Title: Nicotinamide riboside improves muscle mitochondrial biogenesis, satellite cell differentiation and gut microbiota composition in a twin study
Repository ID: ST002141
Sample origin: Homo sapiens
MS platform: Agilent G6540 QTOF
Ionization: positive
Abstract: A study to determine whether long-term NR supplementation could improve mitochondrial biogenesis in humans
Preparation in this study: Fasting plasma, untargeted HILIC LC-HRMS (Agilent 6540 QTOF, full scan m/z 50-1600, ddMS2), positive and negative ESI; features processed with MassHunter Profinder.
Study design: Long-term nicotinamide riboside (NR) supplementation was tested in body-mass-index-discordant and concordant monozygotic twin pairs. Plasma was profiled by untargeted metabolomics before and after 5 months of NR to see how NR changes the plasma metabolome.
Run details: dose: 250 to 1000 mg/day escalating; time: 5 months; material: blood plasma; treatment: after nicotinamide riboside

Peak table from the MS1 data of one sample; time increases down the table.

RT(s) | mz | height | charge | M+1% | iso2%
612 | 284.293 | 4.3e2 | - | - | -
613 | 227.176 | 4.8e2 | - | - | -
613 | 234.999 | 4.5e2 | - | - | -
613 | 225.131 | 9.4e2 | - | - | -
613 | 276.197 | 7.4e2 | - | - | -
613 | 139.050 | 5.6e2 | - | - | -
614 | 182.985 | 1.3e3 | - | - | -
615 | 429.401 | 3.8e2 | - | - | -
615 | 350.327 | 4.6e2 | - | - | -
615 | 146.077 | 4.1e2 | - | - | -
615 | 182.138 | 4.0e2 | - | - | -
615 | 124.039 | 4.0e2 | - | - | -
616 | 141.959 | 9.0e2 | - | - | -
616 | 340.349 | 5.5e2 | - | - | -
616 | 614.485 | 3.9e2 | - | - | -
617 | 212.150 | 1.0e3 | - | - | -
617 | 145.985 | 5.7e2 | - | - | -
617 | 237.232 | 6.4e2 | - | - | -
617 | 364.334 | 3.8e2 | - | - | -
618 | 336.323 | 6.6e2 | - | - | -
618 | 325.200 | 5.1e2 | - | - | -
618 | 169.094 | 4.8e2 | - | - | -
619 | 229.201 | 4.2e2 | - | - | -
619 | 133.065 | 4.0e2 | - | - | -
620 | 227.174 | 6.0e2 | - | - | -
620 | 512.416 | 5.0e2 | - | - | -
621 | 196.127 | 6.3e2 | - | - | -
621 | 148.096 | 3.8e2 | - | - | -
622 | 155.082 | 4.1e2 | - | - | -
622 | 203.063 | 3.8e2 | - | - | -
623 | 229.197 | 3.8e2 | - | - | -
624 | 437.345 | 1.0e3 | - | - | -
624 | 237.232 | 5.6e2 | - | - | -
624 | 142.097 | 8.3e2 | - | - | -
624 | 422.330 | 4.2e2 | - | - | -
625 | 380.339 | 5.4e2 | - | - | -
625 | 312.240 | 4.4e2 | - | - | -
625 | 372.346 | 4.3e2 | - | - | -
626 | 149.023 | 1.2e3 | - | - | -
626 | 196.154 | 3.9e2 | - | - | -
628 | 251.185 | 1.0e3 | - | - | -
628 | 281.198 | 7.1e2 | - | - | -
628 | 239.082 | 5.9e2 | - | - | -
628 | 197.129 | 5.6e2 | - | - | -
628 | 226.161 | 5.4e2 | - | - | -
628 | 155.117 | 5.0e2 | - | - | -
628 | 195.185 | 4.9e2 | - | - | -
628 | 540.445 | 4.2e2 | - | - | -
628 | 199.130 | 6.8e2 | - | - | -
628 | 227.175 | 5.4e2 | - | - | -
629 | 225.130 | 5.8e2 | - | - | -
629 | 185.127 | 4.1e2 | - | - | -
629 | 193.929 | 4.0e2 | - | - | -
629 | 316.320 | 4.7e2 | - | - | -
629 | 157.170 | 4.6e2 | - | - | -
630 | 225.133 | 8.5e2 | - | - | -
630 | 111.091 | 5.3e2 | - | - | -
630 | 146.080 | 5.0e2 | - | - | -
631 | 279.160 | 6.2e2 | - | - | -
631 | 123.055 | 7.8e2 | - | - | -
631 | 161.070 | 4.0e2 | - | - | -
632 | 124.039 | 5.1e2 | - | - | -
632 | 169.097 | 7.1e2 | - | - | -
632 | 155.082 | 5.4e2 | - | - | -
633 | 295.212 | 1.3e3 | - | - | -
633 | 157.133 | 5.6e2 | - | - | -
633 | 103.050 | 4.8e2 | - | - | -
633 | 468.388 | 4.6e2 | - | - | -
634 | 196.126 | 9.0e2 | - | - | -
634 | 143.117 | 7.2e2 | - | - | -
634 | 150.113 | 1.0e3 | - | - | -
634 | 165.112 | 8.5e2 | - | - | -
634 | 210.136 | 4.4e2 | - | - | -
635 | 214.251 | 5.1e2 | - | - | -
635 | 428.335 | 4.5e2 | - | - | -
635 | 272.231 | 4.0e2 | - | - | -
635 | 223.154 | 1.4e3 | - | - | -
635 | 309.227 | 9.3e2 | - | - | -
635 | 141.101 | 4.2e2 | - | - | -
636 | 168.123 | 2.2e3 | - | - | -
636 | 222.113 | 1.1e3 | - | - | -
636 | 182.137 | 7.2e2 | - | - | -
636 | 244.189 | 4.4e2 | - | - | -
637 | 193.143 | 1.1e3 | - | - | -
637 | 212.148 | 1.1e3 | - | - | -
637 | 209.138 | 1.1e3 | - | - | -
637 | 256.175 | 1.1e3 | - | - | -
637 | 208.133 | 8.7e2 | - | - | -
637 | 312.361 | 6.7e2 | - | - | -
638 | 435.322 | 1.1e3 | - | - | -
638 | 129.102 | 7.4e2 | - | - | -
638 | 419.316 | 4.8e2 | - | - | -
638 | 267.178 | 4.0e2 | - | - | -
639 | 312.238 | 5.9e2 | - | - | -
639 | 197.128 | 4.8e2 | - | - | -
639 | 237.170 | 1.8e3 | 1 | 28 | -
640 | 239.149 | 1.5e3 | - | - | -
640 | 196.154 | 6.5e2 | - | - | -
640 | 237.233 | 4.9e2 | - | - | -
640 | 281.196 | 7.2e2 | - | - | -
